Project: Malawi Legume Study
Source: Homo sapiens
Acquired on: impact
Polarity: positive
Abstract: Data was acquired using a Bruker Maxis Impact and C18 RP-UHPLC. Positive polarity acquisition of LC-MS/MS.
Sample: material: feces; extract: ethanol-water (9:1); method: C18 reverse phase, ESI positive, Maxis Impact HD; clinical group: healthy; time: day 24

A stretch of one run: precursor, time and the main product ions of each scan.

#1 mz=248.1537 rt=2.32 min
91.0539: 136 / 113.0701: 80 / 155.1205: 288 / 156.1229: 111 / 172.0828: 93 / 178.0810: 78 / 202.0611: 54 / 207.0123: 56 / 210.0623: 66 / 219.0069: 70 / 223.0690: 64 / 225.0909: 1000 / 226.0853: 101 / 229.2026: 381 / 230.2088: 72 / 233.9865: 62 / 240.1208: 64 / 248.1552: 551

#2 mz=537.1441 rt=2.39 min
159.0120: 27 / 161.0304: 30 / 187.0070: 121 / 205.0175: 401 / 206.0208: 32 / 223.0283: 720 / 224.0328: 96 / 241.0400: 1000 / 242.0432: 102 / 245.0359: 30 / 259.0509: 153 / 371.0824: 567 / 372.0864: 111 / 373.0793: 36 / 389.0910: 618 / 390.0946: 108 / 391.0953: 42 / 412.1105: 23

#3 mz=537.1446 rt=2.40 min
187.0090: 142 / 188.0107: 23 / 205.0188: 271 / 206.0208: 39 / 223.0295: 562 / 224.0298: 81 / 241.0395: 1000 / 242.0413: 90 / 243.0484: 29 / 259.0501: 161 / 260.0487: 29 / 371.0807: 850 / 372.0847: 152 / 373.0912: 42 / 389.0925: 988 / 390.0938: 212 / 407.1030: 26 / 412.1073: 35

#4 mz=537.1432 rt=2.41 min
187.0083: 109 / 188.0122: 24 / 205.0181: 347 / 206.0239: 45 / 215.0661: 31 / 223.0290: 624 / 224.0317: 60 / 241.0396: 1000 / 242.0424: 79 / 259.0479: 85 / 260.0544: 35 / 371.0819: 863 / 372.0815: 145 / 373.0862: 25 / 389.0922: 926 / 390.0936: 220 / 391.0992: 45 / 412.1079: 24

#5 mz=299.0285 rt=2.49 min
93.0333: 83 / 116.0275: 116 / 116.9988: 83 / 118.0855: 132 / 127.0483: 91 / 131.0542: 80 / 137.0650: 94 / 137.1315: 102 / 148.0509: 251 / 179.0358: 174 / 184.0086: 507 / 220.1042: 102 / 236.0644: 83 / 246.9698: 83 / 264.9135: 88 / 280.1380: 85 / 297.1127: 171 / 299.0296: 1000

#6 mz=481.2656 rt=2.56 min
115.0890: 110 / 140.0947: 144 / 212.1111: 107 / 215.0271: 100 / 219.1119: 86 / 267.1278: 93 / 269.8745: 127 / 284.3029: 113 / 297.1208: 110 / 336.1572: 107 / 338.3677: 110 / 343.0890: 100 / 351.9905: 137 / 374.2277: 110 / 395.6855: 89 / 433.0950: 86 / 478.2540: 168 / 481.2681: 1000

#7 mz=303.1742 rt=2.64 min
121.0882: 89 / 124.0722: 51 / 132.1016: 56 / 143.1195: 84 / 162.0904: 68 / 173.1259: 58 / 180.1029: 1000 / 181.0765: 49 / 181.1046: 114 / 190.0376: 67 / 201.0879: 74 / 219.0832: 53 / 237.9110: 54 / 262.9379: 51 / 267.2953: 53 / 272.1501: 63 / 290.1240: 67 / 300.0971: 54

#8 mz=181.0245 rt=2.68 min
90.0550: 101 / 97.9688: 68 / 113.9665: 143 / 123.0422: 55 / 128.9888: 84 / 132.9974: 71 / 134.1109: 78 / 135.0807: 65 / 141.9599: 88 / 143.0533: 117 / 145.0373: 78 / 157.9720: 62 / 159.9689: 185 / 160.0648: 71 / 161.9826: 58 / 177.0070: 91 / 177.0437: 58 / 181.0254: 1000

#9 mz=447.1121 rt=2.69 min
86.0975: 76 / 140.0618: 84 / 164.0177: 63 / 175.0137: 76 / 187.1446: 84 / 191.9999: 73 / 229.0397: 229 / 287.0805: 80 / 311.0629: 167 / 312.0553: 69 / 318.1436: 78 / 329.0681: 1000 / 330.0743: 114 / 331.1175: 65 / 333.0704: 63 / 412.1367: 63 / 429.0514: 67 / 436.2387: 88

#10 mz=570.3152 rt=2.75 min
171.1475: 549 / 200.0493: 568 / 236.1299: 529 / 261.1235: 608 / 270.1514: 510 / 282.8433: 568 / 283.1721: 980 / 308.8895: 764 / 320.8942: 647 / 322.1420: 549 / 322.8708: 608 / 362.4062: 529 / 367.0674: 706 / 422.0150: 647 / 433.0031: 529 / 454.9996: 549 / 474.4331: 627 / 567.3479: 1000

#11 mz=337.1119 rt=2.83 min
102.9715: 684 / 134.1069: 974 / 143.1095: 632 / 148.0034: 658 / 188.9717: 632 / 196.1208: 894 / 206.0577: 710 / 211.0651: 658 / 223.0503: 1000 / 224.9091: 790 / 255.0548: 842 / 272.8943: 790 / 288.0802: 816 / 293.1093: 710 / 314.0547: 816 / 315.0688: 658 / 317.0360: 737 / 327.7846: 658

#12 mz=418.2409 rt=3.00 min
117.0527: 209 / 120.0843: 266 / 124.0762: 215 / 139.1121: 203 / 166.0702: 209 / 177.0552: 215 / 180.0827: 203 / 180.1030: 583 / 193.1032: 348 / 245.0762: 348 / 255.1514: 247 / 257.1206: 234 / 264.0764: 215 / 294.1571: 1000 / 295.0774: 209 / 295.1602: 228 / 303.1641: 291 / 318.7119: 215

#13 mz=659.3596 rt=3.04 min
131.0811: 133 / 222.1238: 93 / 226.1521: 251 / 229.1554: 204 / 315.1192: 102 / 325.2273: 99 / 375.6935: 96 / 412.2489: 115 / 459.7134: 99 / 470.0898: 118 / 472.2963: 96 / 527.7100: 93 / 581.3719: 96 / 586.0795: 102 / 639.3080: 99 / 645.8426: 139 / 657.5561: 93 / 659.3514: 1000

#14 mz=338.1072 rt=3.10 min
96.0798: 282 / 148.0377: 233 / 157.0664: 223 / 162.9421: 272 / 164.0702: 476 / 165.1023: 262 / 180.9808: 291 / 195.0307: 408 / 211.1019: 243 / 217.0764: 243 / 229.0438: 252 / 243.1097: 311 / 264.1552: 311 / 281.0359: 252 / 288.8618: 223 / 321.0588: 311 / 336.1355: 252 / 338.1117: 1000

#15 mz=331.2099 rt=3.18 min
119.0838: 85 / 124.9999: 68 / 127.0775: 59 / 149.0601: 256 / 161.1307: 105 / 163.1168: 100 / 194.0749: 83 / 216.9168: 56 / 251.0835: 63 / 251.9868: 68 / 269.2277: 66 / 276.2061: 61 / 285.2180: 59 / 295.0958: 68 / 301.0286: 78 / 329.1291: 78 / 329.1952: 344 / 331.2083: 1000

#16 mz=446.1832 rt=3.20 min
104.0546: 57 / 130.1563: 56 / 136.0458: 65 / 157.1338: 61 / 179.0351: 672 / 180.1046: 61 / 181.1706: 56 / 207.0578: 72 / 233.0415: 61 / 285.1324: 65 / 294.0616: 61 / 329.1035: 1000 / 359.0771: 115 / 373.9759: 70 / 395.1892: 57 / 407.0613: 76 / 427.2731: 67 / 444.1400: 70

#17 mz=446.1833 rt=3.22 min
141.1274: 61 / 169.0201: 61 / 173.0093: 61 / 174.1350: 63 / 179.0343: 1000 / 180.0382: 130 / 181.0420: 56 / 197.0478: 111 / 203.0173: 57 / 257.1201: 73 / 291.0638: 65 / 293.0606: 57 / 307.1421: 75 / 329.1017: 952 / 330.1078: 169 / 337.2065: 82 / 357.2267: 69 / 424.9929: 59

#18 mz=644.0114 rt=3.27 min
175.0402: 118 / 189.1327: 111 / 239.1172: 99 / 263.1336: 93 / 279.1151: 146 / 301.1550: 133 / 331.9249: 90 / 392.7120: 99 / 409.1096: 96 / 424.7575: 102 / 433.9840: 105 / 446.3797: 108 / 481.1802: 99 / 492.1300: 93 / 552.7575: 90 / 554.1055: 127 / 638.4955: 87 / 644.0074: 1000

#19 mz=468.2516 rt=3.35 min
169.1308: 65 / 197.1108: 76 / 208.0960: 71 / 211.1266: 93 / 226.1060: 78 / 255.0771: 69 / 264.0549: 80 / 269.1265: 69 / 270.1365: 216 / 271.1458: 134 / 285.1635: 396 / 343.1680: 263 / 344.1733: 1000 / 345.1768: 312 / 347.0609: 67 / 365.1196: 65 / 366.6895: 80 / 468.2449: 383

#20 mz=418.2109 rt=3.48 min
130.0646: 83 / 181.0497: 68 / 195.1445: 62 / 218.8334: 62 / 219.0870: 77 / 229.1554: 62 / 233.1088: 83 / 234.1146: 92 / 235.1245: 257 / 249.1389: 186 / 292.1111: 69 / 294.1015: 73 / 294.1384: 1000 / 295.1365: 364 / 296.1427: 96 / 416.3042: 240 / 416.3499: 71 / 418.2171: 968

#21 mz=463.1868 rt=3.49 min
172.0237: 78 / 179.0352: 158 / 203.9516: 74 / 215.0771: 85 / 243.1075: 62 / 303.1600: 78 / 305.0647: 74 / 305.6829: 69 / 314.1544: 107 / 329.0728: 62 / 329.1011: 185 / 331.8700: 65 / 354.1710: 62 / 407.0137: 71 / 429.7596: 74 / 445.2119: 100 / 461.1869: 71 / 463.1914: 1000

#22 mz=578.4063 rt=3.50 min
147.1155: 80 / 195.1199: 77 / 207.1156: 75 / 211.1717: 89 / 212.0415: 87 / 223.9652: 80 / 255.2123: 312 / 303.1813: 77 / 309.1147: 80 / 361.0736: 87 / 417.7576: 82 / 446.0445: 82 / 464.0882: 77 / 470.2654: 77 / 476.5359: 82 / 486.2668: 80 / 561.4001: 92 / 578.4121: 1000

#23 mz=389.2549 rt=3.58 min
120.0838: 76 / 148.0755: 61 / 149.0442: 72 / 162.0970: 128 / 165.0650: 76 / 180.1009: 96 / 182.0212: 94 / 231.1771: 65 / 235.1512: 78 / 249.1402: 72 / 266.1412: 352 / 342.0975: 76 / 343.2642: 80 / 353.2489: 130 / 361.2004: 65 / 365.8884: 61 / 387.2313: 193 / 389.2540: 1000

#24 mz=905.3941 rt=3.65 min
320.7542: 36 / 347.1211: 43 / 363.1304: 36 / 453.2596: 43 / 489.2079: 56 / 519.7032: 34 / 597.2164: 71 / 611.2504: 42 / 617.2397: 36 / 622.0298: 38 / 709.1386: 51 / 753.6879: 35 / 792.5534: 35 / 810.1130: 36 / 817.8829: 39 / 901.4575: 50 / 902.4647: 47 / 905.3969: 1000

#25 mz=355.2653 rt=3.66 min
119.0808: 88 / 147.1177: 97 / 151.1129: 111 / 173.1311: 91 / 245.0528: 91 / 245.1410: 119 / 249.0678: 153 / 253.0503: 97 / 259.1650: 91 / 304.9408: 145 / 319.1933: 102 / 323.1253: 94 / 331.1831: 159 / 335.1695: 119 / 336.2708: 94 / 337.2566: 176 / 353.2495: 230 / 355.2668: 1000

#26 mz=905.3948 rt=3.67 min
166.0865: 83 / 232.1691: 71 / 289.1543: 69 / 342.8352: 71 / 346.0952: 83 / 398.1723: 83 / 435.1559: 86 / 553.0126: 81 / 584.9624: 113 / 597.2247: 93 / 648.0522: 91 / 663.6141: 93 / 668.3093: 78 / 756.2112: 71 / 855.5475: 150 / 879.1892: 91 / 903.3844: 88 / 905.3965: 1000

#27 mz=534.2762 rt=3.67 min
209.1267: 112 / 291.1076: 94 / 327.1641: 94 / 340.2939: 112 / 345.1734: 117 / 393.2060: 101 / 411.2255: 395 / 412.2325: 96 / 429.2294: 569 / 430.2538: 96 / 447.2410: 400 / 448.2470: 281 / 465.2559: 428 / 466.2524: 197 / 483.2662: 569 / 484.2667: 166 / 511.2573: 1000 / 512.2549: 338

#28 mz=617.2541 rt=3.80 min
137.0600: 280 / 243.9383: 233 / 245.9372: 792 / 246.9194: 376 / 247.9347: 538 / 269.9378: 290 / 289.9481: 437 / 290.9274: 341 / 323.0978: 247 / 329.9600: 247 / 331.9594: 358 / 393.9735: 462 / 455.9908: 423 / 476.0000: 448 / 477.9895: 315 / 540.0063: 1000 / 558.0148: 376 / 617.2520: 319

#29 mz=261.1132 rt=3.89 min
91.0578: 102 / 105.0428: 76 / 112.0293: 76 / 113.0567: 60 / 147.0471: 89 / 149.0126: 70 / 153.0946: 57 / 166.9977: 57 / 196.1914: 89 / 196.9739: 76 / 207.1705: 73 / 221.9375: 67 / 222.0622: 63 / 229.0200: 70 / 229.9227: 86 / 243.0250: 60 / 243.1951: 108 / 261.1110: 1000

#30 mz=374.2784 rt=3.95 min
119.0861: 30 / 133.1022: 35 / 145.1022: 47 / 147.1185: 40 / 157.1020: 31 / 159.1176: 52 / 161.1348: 31 / 171.1189: 31 / 199.1490: 45 / 213.1654: 104 / 241.1949: 30 / 245.1552: 35 / 247.1711: 29 / 261.1860: 31 / 337.2539: 60 / 355.2651: 1000 / 356.2673: 265 / 374.2807: 78

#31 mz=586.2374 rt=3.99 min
209.1345: 86 / 211.1252: 257 / 282.1472: 89 / 301.1547: 103 / 343.1641: 1000 / 344.1638: 103 / 390.1914: 86 / 406.2077: 91 / 411.2272: 196 / 420.0412: 93 / 451.5463: 86 / 452.7762: 84 / 462.2015: 138 / 463.2098: 147 / 465.2265: 135 / 466.2280: 145 / 521.2063: 89 / 545.2508: 117

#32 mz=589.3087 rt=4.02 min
211.1228: 41 / 269.1333: 50 / 282.1394: 26 / 301.1574: 31 / 331.1667: 28 / 333.1824: 33 / 343.1667: 1000 / 344.1708: 198 / 346.2025: 38 / 392.2047: 28 / 431.2566: 26 / 462.2042: 37 / 464.2251: 78 / 465.2268: 75 / 466.2319: 103 / 467.2277: 30 / 587.2955: 41 / 589.3011: 149

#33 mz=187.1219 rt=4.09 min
79.0201: 53 / 79.0522: 76 / 97.9980: 99 / 118.9455: 62 / 127.0358: 79 / 133.9966: 66 / 144.0678: 62 / 146.1020: 82 / 159.0038: 76 / 159.9702: 72 / 163.9450: 56 / 172.9718: 66 / 177.0147: 62 / 181.1296: 62 / 181.9261: 86 / 181.9530: 62 / 184.9583: 105 / 187.1225: 1000

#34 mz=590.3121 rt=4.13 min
331.1769: 66 / 333.1865: 121 / 343.1674: 1000 / 344.1746: 300 / 345.1777: 59 / 346.1912: 113 / 348.2072: 83 / 406.2220: 106 / 421.2400: 80 / 462.1998: 165 / 463.2114: 137 / 464.2193: 376 / 465.2269: 218 / 466.2345: 85 / 467.2437: 101 / 587.2874: 183 / 588.2879: 109 / 590.3091: 224

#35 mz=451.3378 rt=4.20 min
109.1037: 176 / 121.0973: 164 / 131.0846: 164 / 132.0717: 135 / 154.0978: 539 / 171.1185: 131 / 253.1915: 112 / 316.1705: 119 / 328.1611: 298 / 329.1627: 160 / 343.2683: 141 / 353.2514: 135 / 379.2716: 122 / 391.2913: 298 / 399.3296: 196 / 414.2976: 119 / 432.3271: 160 / 451.3414: 1000

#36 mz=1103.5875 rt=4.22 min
213.1123: 374 / 214.1136: 57 / 215.1214: 58 / 231.1245: 1000 / 232.1313: 71 / 255.2352: 184 / 273.1041: 45 / 273.2426: 95 / 309.1401: 45 / 341.1630: 74 / 343.1646: 52 / 359.1670: 88 / 377.1791: 199 / 419.2968: 47 / 539.2267: 57 / 836.5096: 47 / 875.5556: 48 / 1100.5537: 62

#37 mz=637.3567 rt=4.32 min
140.0702: 201 / 178.8478: 114 / 180.0833: 123 / 182.0821: 250 / 193.1601: 123 / 202.0456: 104 / 203.1836: 110 / 206.1184: 140 / 222.1133: 591 / 223.1171: 308 / 303.1735: 146 / 347.2010: 1000 / 348.1985: 201 / 405.0147: 114 / 408.1227: 162 / 536.9494: 104 / 571.2475: 117 / 635.3076: 182

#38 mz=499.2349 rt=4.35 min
95.0485: 171 / 171.0863: 123 / 185.0994: 183 / 245.1224: 123 / 260.1196: 112 / 295.1385: 115 / 351.1938: 191 / 375.1993: 124 / 377.2142: 175 / 379.1880: 212 / 397.2040: 443 / 403.1949: 110 / 421.2065: 121 / 422.2038: 190 / 439.2194: 285 / 440.2198: 177 / 457.2183: 142 / 499.2387: 1000

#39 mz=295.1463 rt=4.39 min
130.0718: 161 / 158.9229: 63 / 159.0798: 81 / 160.9241: 73 / 192.0886: 76 / 205.0750: 78 / 218.0983: 115 / 219.1003: 63 / 221.1106: 173 / 222.0284: 127 / 222.1183: 115 / 235.1289: 102 / 236.1317: 83 / 247.1225: 66 / 249.1323: 88 / 278.1467: 71 / 280.1339: 68 / 295.1487: 1000

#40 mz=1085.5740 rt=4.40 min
129.0556: 111 / 195.1031: 165 / 213.1133: 626 / 214.1208: 141 / 231.1241: 1000 / 232.1284: 299 / 255.2283: 108 / 263.7561: 120 / 365.2738: 138 / 377.1917: 308 / 383.2797: 138 / 393.1709: 168 / 476.3091: 102 / 564.3261: 126 / 681.4178: 105 / 707.0629: 120 / 778.4723: 132 / 874.9911: 129

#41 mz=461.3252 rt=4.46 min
120.0807: 54 / 125.0592: 44 / 149.1355: 49 / 164.9219: 60 / 165.0896: 49 / 210.0594: 44 / 242.1897: 55 / 317.0222: 45 / 328.1029: 59 / 415.0451: 62 / 415.9163: 50 / 424.3880: 57 / 430.1376: 55 / 444.9855: 50 / 447.3269: 67 / 458.3365: 47 / 458.7929: 77 / 461.3228: 1000

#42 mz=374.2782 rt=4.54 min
133.1029: 29 / 143.0870: 32 / 145.1006: 41 / 147.1175: 40 / 159.1177: 55 / 185.1336: 44 / 199.1496: 30 / 213.1676: 60 / 227.1819: 45 / 239.1819: 78 / 245.1549: 84 / 254.2032: 57 / 255.2099: 43 / 337.2548: 51 / 355.2653: 1000 / 356.2675: 292 / 357.2714: 37 / 374.2761: 86

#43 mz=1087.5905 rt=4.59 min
213.1160: 632 / 214.1155: 178 / 231.1236: 1000 / 232.1249: 81 / 239.0910: 71 / 240.1003: 94 / 255.2333: 108 / 273.2416: 44 / 341.1636: 125 / 343.0050: 74 / 377.1820: 424 / 419.3076: 116 / 447.2605: 50 / 488.2249: 50 / 523.2326: 64 / 561.6963: 47 / 582.1645: 47 / 659.8908: 47

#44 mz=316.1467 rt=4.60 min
84.9626: 64 / 124.0729: 68 / 135.1017: 101 / 149.0605: 359 / 150.0650: 152 / 162.0933: 99 / 166.0837: 79 / 180.1031: 1000 / 181.1066: 256 / 222.0445: 227 / 224.0607: 81 / 228.1455: 88 / 233.0976: 66 / 240.0569: 333 / 242.0686: 70 / 258.0661: 84 / 264.1755: 181 / 303.1752: 344

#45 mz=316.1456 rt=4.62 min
105.0470: 60 / 124.0821: 116 / 149.0598: 564 / 150.0279: 66 / 178.0542: 64 / 180.1030: 1000 / 181.1078: 80 / 197.0572: 54 / 222.0400: 94 / 240.0540: 261 / 242.0581: 56 / 258.0631: 62 / 259.0536: 60 / 268.0507: 74 / 293.2256: 60 / 297.1465: 60 / 303.1721: 273 / 310.9359: 66

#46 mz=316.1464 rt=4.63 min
120.9856: 92 / 149.0614: 799 / 150.0049: 102 / 151.1260: 96 / 180.1018: 1000 / 214.0787: 152 / 225.0525: 92 / 228.1425: 96 / 237.1551: 109 / 240.0542: 409 / 258.0687: 261 / 266.9163: 99 / 294.1700: 99 / 302.1608: 106 / 303.1722: 267 / 304.1749: 125 / 306.1560: 112 / 311.0541: 119

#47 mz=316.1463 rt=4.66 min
105.0354: 57 / 120.0831: 47 / 124.0774: 164 / 138.0894: 70 / 143.0739: 45 / 149.0607: 372 / 166.0895: 65 / 180.1026: 1000 / 181.1060: 155 / 196.0633: 61 / 222.0447: 78 / 240.0572: 215 / 241.0601: 54 / 255.1664: 74 / 258.0675: 91 / 259.0618: 51 / 303.1718: 575 / 304.1722: 45

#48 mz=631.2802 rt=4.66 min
180.1046: 182 / 204.0345: 93 / 240.0577: 183 / 254.0710: 96 / 301.1500: 121 / 303.1696: 98 / 329.1181: 142 / 347.1312: 703 / 359.1265: 125 / 365.1397: 529 / 366.1416: 138 / 401.1411: 231 / 452.1936: 107 / 506.1974: 168 / 508.2137: 208 / 509.2258: 98 / 629.2705: 156 / 631.2800: 1000

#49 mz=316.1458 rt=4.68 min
120.0824: 48 / 121.0902: 33 / 124.0771: 172 / 138.0951: 37 / 149.0608: 298 / 150.0599: 50 / 166.0852: 31 / 180.1033: 1000 / 181.1068: 40 / 204.0354: 83 / 222.0423: 141 / 224.0598: 46 / 240.0560: 259 / 241.0614: 34 / 258.0670: 89 / 303.1731: 260 / 304.1750: 46 / 316.1422: 102

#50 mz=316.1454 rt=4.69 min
124.0731: 55 / 135.1044: 62 / 149.0604: 279 / 149.1328: 50 / 150.0638: 95 / 166.0888: 82 / 180.0766: 67 / 180.1025: 1000 / 181.1098: 117 / 196.0660: 69 / 222.0435: 150 / 223.0450: 54 / 240.0578: 252 / 242.0711: 66 / 258.0636: 168 / 303.1732: 275 / 304.1822: 64 / 316.1425: 55

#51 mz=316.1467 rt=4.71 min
91.0489: 65 / 124.0761: 128 / 138.0937: 78 / 138.9378: 72 / 149.0614: 374 / 150.0640: 67 / 180.1031: 1000 / 181.1068: 174 / 196.0687: 104 / 201.0776: 59 / 222.0431: 112 / 240.0556: 296 / 258.0702: 122 / 259.1873: 59 / 271.1802: 57 / 303.1756: 436 / 304.1804: 88 / 316.1490: 141

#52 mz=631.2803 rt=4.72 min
180.1045: 117 / 203.0478: 103 / 206.0601: 123 / 214.9651: 115 / 222.0474: 221 / 236.0690: 129 / 241.0608: 109 / 347.1287: 667 / 349.1309: 129 / 357.2810: 129 / 359.1376: 140 / 365.1402: 441 / 508.2126: 135 / 509.1490: 132 / 549.3494: 112 / 556.5811: 132 / 592.8599: 129 / 631.2836: 1000

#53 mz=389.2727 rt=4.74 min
81.0702: 84 / 123.0895: 90 / 145.1014: 217 / 158.9901: 100 / 160.1229: 90 / 176.9903: 104 / 191.1088: 151 / 207.0370: 87 / 289.1819: 94 / 291.9940: 110 / 327.7866: 130 / 344.2640: 90 / 353.2396: 147 / 365.1383: 141 / 367.7785: 90 / 371.2598: 191 / 387.2976: 164 / 389.2706: 1000

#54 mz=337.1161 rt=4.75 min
94.0770: 173 / 124.0777: 381 / 142.9819: 167 / 161.1004: 179 / 162.0914: 220 / 180.1033: 643 / 195.9615: 173 / 222.0466: 256 / 233.1139: 190 / 240.0558: 559 / 241.0590: 280 / 258.0666: 286 / 258.9077: 208 / 306.0378: 238 / 310.9121: 208 / 316.1420: 1000 / 321.1888: 179 / 335.2764: 381

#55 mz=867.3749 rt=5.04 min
119.0922: 19 / 258.9134: 10 / 293.2625: 11 / 298.0008: 10 / 313.1160: 11 / 364.0204: 11 / 377.0735: 13 / 411.0922: 12 / 437.1277: 11 / 437.1950: 106 / 438.1611: 13 / 438.1913: 30 / 453.1683: 1000 / 454.1722: 246 / 455.1677: 89 / 456.1766: 26 / 555.6355: 11 / 642.0701: 21

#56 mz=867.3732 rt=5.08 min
80.9473: 30 / 346.1754: 30 / 349.1006: 38 / 437.1958: 139 / 453.1673: 1000 / 453.2531: 34 / 454.1690: 292 / 455.1656: 225 / 479.9948: 32 / 498.0391: 36 / 505.1079: 35 / 599.8998: 43 / 636.9971: 48 / 670.3032: 32 / 692.0115: 34 / 727.7064: 39 / 811.6037: 31 / 859.0373: 44

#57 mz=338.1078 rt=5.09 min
136.9985: 179 / 185.0951: 174 / 211.1460: 169 / 215.0704: 104 / 249.0563: 129 / 249.9686: 139 / 267.0754: 124 / 299.1269: 169 / 301.1459: 129 / 308.1032: 109 / 316.1198: 119 / 316.1480: 129 / 329.1700: 139 / 330.3627: 149 / 331.2251: 109 / 331.9885: 149 / 335.3736: 179 / 338.1107: 1000

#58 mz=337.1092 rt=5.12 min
99.9905: 582 / 161.1345: 527 / 188.9664: 400 / 205.0521: 436 / 211.1058: 454 / 226.9251: 418 / 234.1236: 582 / 241.0506: 436 / 252.9277: 818 / 287.8991: 563 / 294.9511: 473 / 297.1385: 473 / 316.1435: 1000 / 319.1771: 418 / 319.2658: 436 / 327.0547: 400 / 331.2242: 436 / 331.8711: 491

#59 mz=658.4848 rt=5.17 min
99.0814: 100 / 115.0772: 148 / 117.0931: 1000 / 118.0919: 116 / 171.1152: 100 / 174.0193: 97 / 175.1331: 432 / 209.1248: 106 / 233.1681: 200 / 234.1806: 171 / 336.0342: 100 / 337.1110: 219 / 349.2615: 129 / 361.0925: 103 / 460.0406: 97 / 537.1204: 123 / 579.3116: 103 / 615.1656: 126

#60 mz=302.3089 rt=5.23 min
85.0634: 46 / 113.0213: 46 / 113.0623: 73 / 147.1171: 54 / 156.0217: 42 / 178.9319: 48 / 194.9854: 42 / 210.9695: 52 / 246.0863: 42 / 248.1364: 81 / 250.7885: 46 / 270.9647: 50 / 280.1270: 66 / 284.3010: 42 / 288.9381: 42 / 290.7240: 62 / 294.1736: 44 / 302.3103: 1000

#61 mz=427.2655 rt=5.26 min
85.0288: 102 / 163.1467: 146 / 165.0919: 109 / 173.1367: 187 / 198.0553: 173 / 213.1847: 109 / 234.1171: 126 / 254.2485: 228 / 285.2426: 1000 / 286.2457: 146 / 301.0929: 109 / 328.8673: 122 / 343.9005: 109 / 364.0734: 122 / 379.6892: 129 / 408.2637: 170 / 416.1650: 116 / 427.2668: 354

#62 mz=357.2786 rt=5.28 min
81.0717: 80 / 109.1032: 142 / 131.0878: 78 / 135.1223: 123 / 145.1011: 132 / 147.1242: 117 / 163.1533: 76 / 175.1481: 107 / 195.1374: 84 / 201.1689: 117 / 207.1532: 86 / 211.1421: 91 / 215.1767: 138 / 221.1546: 76 / 247.1637: 78 / 275.2010: 123 / 355.2942: 121 / 357.2833: 1000

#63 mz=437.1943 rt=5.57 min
109.1009: 27 / 142.0308: 25 / 160.0867: 25 / 166.0823: 31 / 207.0175: 27 / 207.2165: 31 / 216.0714: 51 / 226.2276: 30 / 268.2673: 104 / 276.0789: 25 / 299.2610: 1000 / 300.2649: 39 / 321.1459: 25 / 353.9106: 25 / 379.2309: 55 / 407.0637: 25 / 422.2653: 184 / 437.1950: 229

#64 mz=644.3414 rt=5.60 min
154.9316: 107 / 172.9429: 157 / 189.0167: 98 / 213.9677: 242 / 239.1078: 98 / 277.1192: 93 / 330.6671: 107 / 365.3029: 141 / 539.2728: 1000 / 540.2756: 236 / 557.2899: 494 / 558.2867: 320 / 580.3032: 110 / 581.3220: 96 / 599.3016: 96 / 616.3476: 104 / 636.2866: 101 / 642.2228: 135

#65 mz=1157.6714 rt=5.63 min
155.1482: 198 / 255.2384: 94 / 257.1012: 91 / 283.1909: 602 / 301.0117: 137 / 301.2020: 1000 / 302.1146: 112 / 383.0167: 103 / 411.2413: 109 / 429.2608: 103 / 447.2603: 94 / 448.2668: 97 / 476.9923: 103 / 565.3605: 119 / 593.3174: 140 / 1033.5769: 91 / 1035.0758: 115 / 1155.6791: 97

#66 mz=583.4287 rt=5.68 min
140.0672: 66 / 146.0608: 88 / 162.0560: 164 / 164.9222: 80 / 208.0678: 100 / 293.1859: 159 / 311.1941: 829 / 312.1917: 109 / 325.1700: 68 / 329.2020: 799 / 330.1594: 73 / 330.2008: 161 / 347.2147: 511 / 348.2171: 58 / 358.2864: 88 / 462.2058: 80 / 558.3269: 64 / 583.4274: 1000

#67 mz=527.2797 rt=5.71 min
142.9395: 1000 / 144.9318: 79 / 160.9501: 112 / 170.9083: 71 / 173.0345: 71 / 240.9479: 79 / 293.8648: 71 / 339.2922: 139 / 340.3348: 74 / 341.3032: 191 / 410.3047: 87 / 421.2858: 136 / 429.1944: 74 / 443.0086: 68 / 451.2384: 76 / 472.6610: 84 / 524.2799: 95 / 527.2836: 166

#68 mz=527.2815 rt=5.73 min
142.0277: 51 / 142.9386: 1000 / 144.9395: 121 / 165.1690: 53 / 186.0094: 55 / 285.1373: 59 / 311.2623: 53 / 341.3018: 242 / 342.3158: 63 / 389.7281: 63 / 398.6837: 75 / 430.0849: 65 / 487.0555: 53 / 505.3730: 79 / 508.3012: 99 / 524.2809: 65 / 524.4118: 59 / 527.2754: 109

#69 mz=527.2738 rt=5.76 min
85.0276: 159 / 129.0517: 89 / 131.1050: 74 / 142.9402: 1000 / 144.9309: 124 / 149.0273: 70 / 160.9476: 85 / 185.1077: 65 / 241.0934: 68 / 265.1364: 65 / 341.3115: 170 / 398.1217: 68 / 398.1617: 70 / 405.1745: 85 / 414.2562: 74 / 507.3853: 72 / 525.3540: 96 / 527.2712: 135

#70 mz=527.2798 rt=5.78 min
85.0283: 94 / 106.0557: 83 / 142.9392: 1000 / 160.9483: 133 / 162.9983: 58 / 172.9483: 62 / 329.2072: 54 / 330.4030: 58 / 341.3124: 204 / 342.3103: 60 / 363.3249: 91 / 403.7418: 71 / 404.9783: 60 / 422.2725: 79 / 461.1621: 56 / 467.1360: 56 / 524.3171: 71 / 525.3660: 81

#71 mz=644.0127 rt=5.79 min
136.9221: 271 / 154.9331: 253 / 190.9569: 264 / 195.9563: 145 / 213.9715: 485 / 231.9820: 141 / 521.2523: 132 / 522.2656: 132 / 539.2742: 841 / 540.2748: 275 / 557.2838: 1000 / 558.2855: 289 / 580.2904: 213 / 598.3127: 521 / 599.3174: 163 / 616.3284: 233 / 621.3354: 190 / 644.0043: 188

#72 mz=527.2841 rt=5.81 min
109.0643: 36 / 142.9387: 1000 / 144.9331: 74 / 155.0107: 57 / 160.9630: 56 / 173.0199: 39 / 292.1249: 42 / 341.2654: 39 / 341.3058: 158 / 342.3114: 50 / 409.2486: 33 / 415.9428: 34 / 422.2749: 48 / 460.9928: 40 / 487.0993: 42 / 508.3022: 57 / 513.5571: 33 / 527.2833: 149

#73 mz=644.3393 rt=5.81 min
136.9225: 165 / 154.9334: 172 / 172.9441: 321 / 190.9546: 162 / 195.9577: 109 / 213.9733: 247 / 236.9917: 131 / 521.2601: 221 / 539.2723: 504 / 540.2737: 192 / 557.2850: 1000 / 558.2911: 130 / 559.2895: 99 / 580.2986: 188 / 593.2969: 195 / 598.3167: 196 / 599.3091: 152 / 616.3182: 254

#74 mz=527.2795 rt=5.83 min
97.1038: 58 / 142.9389: 1000 / 160.9474: 83 / 214.0335: 52 / 237.0199: 74 / 296.8534: 64 / 341.3063: 189 / 342.3144: 60 / 360.9762: 58 / 387.2894: 54 / 404.7636: 54 / 431.0061: 52 / 437.1522: 66 / 463.0759: 115 / 465.2086: 76 / 466.8777: 64 / 484.0340: 58 / 484.0805: 56
